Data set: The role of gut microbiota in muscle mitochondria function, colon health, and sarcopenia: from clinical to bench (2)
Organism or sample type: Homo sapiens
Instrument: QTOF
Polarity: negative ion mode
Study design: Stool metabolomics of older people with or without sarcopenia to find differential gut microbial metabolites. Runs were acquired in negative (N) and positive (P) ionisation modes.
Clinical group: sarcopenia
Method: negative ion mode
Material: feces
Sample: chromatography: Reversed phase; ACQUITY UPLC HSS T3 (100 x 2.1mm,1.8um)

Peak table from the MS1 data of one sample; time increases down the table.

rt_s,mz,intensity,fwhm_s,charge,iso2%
276,407.012,4.0e2,2,-,-
276,457.233,3.8e2,2,-,-
276,357.157,3.5e2,3,-,-
276,514.891,3.1e2,5,-,-
277,380.145,1.1e3,3,-,-
277,254.994,1.1e3,4,-,-
277,277.920,9.6e2,5,-,-
277,299.880,9.2e2,3,-,-
277,298.983,6.3e2,3,-,-
277,345.020,5.6e2,3,-,-
277,353.126,5.4e2,3,-,-
277,395.961,5.1e2,2,-,-
277,271.020,4.4e2,2,-,-
277,377.996,4.3e2,3,-,-
277,176.033,3.0e2,2,-,-
277,246.075,2.7e2,4,-,-
277,279.917,6.3e2,4,-,-
277,195.000,5.0e2,3,-,-
277,271.964,4.6e2,4,-,-
277,201.113,3.7e2,13,-,-
278,350.179,6.7e2,7,-,-
278,268.989,4.5e2,4,-,-
278,357.894,4.2e2,4,-,-
278,245.139,3.8e2,3,-,-
278,361.129,3.5e2,3,-,-
278,203.832,5.7e2,38,-,-
279,219.063,5.0e2,3,-,-
279,359.169,4.4e2,2,-,-
280,255.115,6.1e2,3,-,-
280,258.819,4.2e2,37,-,-
280,391.139,1.1e3,3,-,-
280,581.204,9.9e2,3,1,-
280,130.066,5.1e2,2,-,-
280,220.846,4.8e2,96,-,-
280,514.892,3.4e2,4,-,-
280,144.045,2.8e2,2,-,-
281,313.165,4.3e2,2,-,-
281,385.168,4.0e2,4,-,-
281,170.885,3.8e2,3,-,-
281,1036.991,3.1e2,10,-,-
281,241.107,3.0e2,3,-,-
281,223.841,8.5e2,37,-,-
281,533.238,7.0e2,2,-,-
281,201.889,4.0e2,3,-,-
281,194.956,3.1e2,3,-,-
282,297.097,8.0e2,3,-,-
282,249.978,5.3e2,41,-,-
282,159.071,3.7e2,3,-,-
282,187.861,3.0e2,6,-,-
282,541.206,8.5e2,3,-,-
282,363.940,2.5e2,7,-,-
283,627.293,6.3e2,5,-,-
283,189.957,4.0e2,4,-,-
283,689.284,8.7e2,4,1,-
283,652.295,7.3e2,5,1,-
283,382.067,5.0e2,2,-,-
284,615.314,9.7e2,5,1,-
284,627.337,9.1e2,5,1,-
284,651.290,7.2e2,7,-,-
284,736.238,4.2e2,4,-,-
284,336.156,4.0e2,8,-,-
284,367.988,3.8e2,2,-,-
284,547.326,3.5e2,4,-,-
284,694.276,9.1e2,6,1,-
284,609.327,8.0e2,4,-,-
284,239.129,4.3e2,3,-,-
284,693.260,3.8e2,5,-,-
284,113.989,3.6e2,15,-,-
284,414.188,3.3e2,2,-,-
285,380.146,1.1e3,4,-,-
285,713.280,8.3e2,7,1,-
285,257.130,6.0e2,4,-,-
285,445.189,4.7e2,3,-,-
285,729.249,3.2e2,4,-,-
285,197.082,4.5e2,2,-,-
285,134.894,3.1e2,8,-,-
286,667.257,2.9e2,4,-,-
287,621.327,5.3e2,16,-,-
287,721.310,5.8e2,6,-,-
288,983.989,4.0e2,17,-,-
288,417.133,1.2e3,3,-,-
288,913.504,9.9e2,3,1,-
288,357.142,6.5e2,2,-,-
288,516.138,5.8e2,3,-,-
288,341.148,4.2e2,2,-,-
288,307.166,4.0e2,4,-,-
289,259.181,8.5e2,3,-,-
289,291.171,5.9e2,3,-,-
289,536.205,3.0e2,2,-,-
290,500.238,9.1e2,4,-,-
290,343.213,3.0e2,3,-,-
290,243.898,5.4e2,18,-,-
290,468.212,4.1e2,4,-,-
291,419.182,8.6e2,3,-,-
291,173.013,4.1e2,18,-,-
291,113.989,4.0e2,17,-,-
291,387.183,8.5e2,4,-,-
291,113.097,6.5e2,37,-,-
291,445.190,4.8e2,2,-,-
291,345.227,2.8e2,6,-,-
292,201.889,4.5e2,29,-,-
292,376.103,6.3e2,5,-,-
292,245.895,3.4e2,3,-,-
292,194.956,3.3e2,3,-,-
292,187.861,3.0e2,8,-,-
293,170.884,3.6e2,8,-,-
293,281.102,3.7e2,2,-,-
293,465.107,3.6e2,3,-,-
293,313.108,3.4e2,4,-,-
293,189.956,3.4e2,11,-,-
293,210.950,3.4e2,4,-,-
294,401.183,1.0e3,3,-,-
294,428.203,8.3e2,3,-,-
294,387.108,5.4e2,3,-,-
294,497.217,4.5e2,2,-,-
294,195.066,4.1e2,2,-,-
294,357.155,3.7e2,3,-,-
294,333.181,7.8e2,6,-,-
294,560.212,4.6e2,2,-,-
294,184.877,3.4e2,5,-,-
294,981.016,3.3e2,29,-,-
294,254.949,2.9e2,6,-,-
294,526.047,2.9e2,2,-,-
295,375.144,6.3e2,2,-,-
295,138.020,1.2e3,15,-,-
295,187.133,3.1e2,9,-,-
296,364.139,7.8e2,2,-,-
296,337.121,3.9e2,2,-,-
296,535.116,9.3e2,3,-,-
296,301.144,8.3e2,3,-,-
296,179.035,8.3e2,3,-,-
296,551.140,6.1e2,2,-,-
296,495.106,5.0e2,2,-,-
296,485.218,5.0e2,3,-,-
296,255.151,4.2e2,2,-,-
296,103.920,3.8e2,30,-,-
297,522.126,1.0e3,3,-,-
297,875.302,6.2e2,2,-,-
297,599.986,3.1e2,2,-,-
297,466.049,1.2e3,5,-,-
297,790.210,6.7e2,2,-,-
297,407.279,3.9e2,2,-,-
297,351.191,3.6e2,3,-,-
297,627.337,3.0e2,5,-,-
298,115.077,6.0e2,27,-,-
298,147.002,5.6e2,4,-,-
298,450.024,6.8e2,3,-,-
298,516.892,5.5e2,3,-,-
298,305.061,3.9e2,2,-,-
299,555.228,4.6e2,3,-,-
299,983.990,3.7e2,42,-,-
299,110.984,2.5e2,6,-,-
299,407.138,7.8e2,4,-,-
299,473.110,5.8e2,3,-,-
300,413.199,1.1e3,4,-,-
300,255.159,3.0e2,2,-,-
300,582.254,5.0e2,2,-,-
301,503.336,5.5e2,4,-,-
301,160.811,3.5e2,5,-,-
301,435.132,5.7e2,2,-,-
302,653.353,5.2e2,8,-,-
302,243.160,3.5e2,3,-,-
302,501.213,2.7e2,3,-,-
302,183.103,2.7e2,3,-,-
303,315.109,3.7e2,4,-,-
303,257.139,3.1e2,2,-,-
303,184.880,2.7e2,2,-,-
304,177.845,6.0e2,22,-,-
304,371.169,3.5e2,3,-,-
304,247.155,3.4e2,9,-,-
304,127.871,3.4e2,20,-,-
305,193.087,5.0e2,2,-,-
305,198.808,3.1e2,3,-,-
305,383.153,9.9e2,4,-,-
305,536.202,5.4e2,2,-,-
306,724.280,5.5e2,3,-,-
306,317.124,5.2e2,3,-,-
306,125.874,4.9e2,66,-,-
306,173.083,3.9e2,4,-,-
306,201.025,4.5e2,29,-,-
307,179.841,5.5e2,53,-,-
307,194.928,1.1e3,34,-,-
307,502.218,3.4e2,5,-,-
308,358.092,1.1e3,4,-,-
308,437.972,6.9e2,2,-,-
308,359.170,6.5e2,3,-,-
308,473.949,6.3e2,3,-,-
308,475.945,5.9e2,2,-,-
308,351.081,4.3e2,2,-,-
308,427.100,4.0e2,3,-,-
308,487.235,4.3e2,4,-,-
308,119.037,3.1e2,12,-,-
309,193.816,4.9e2,164,-,-
309,407.279,4.6e2,5,-,-
309,439.970,3.8e2,2,-,-
309,401.199,3.6e2,3,-,-
309,304.077,1.1e3,3,-,-
309,390.057,5.6e2,3,-,-
309,273.170,4.7e2,10,-,-
310,217.850,5.4e2,68,-,-
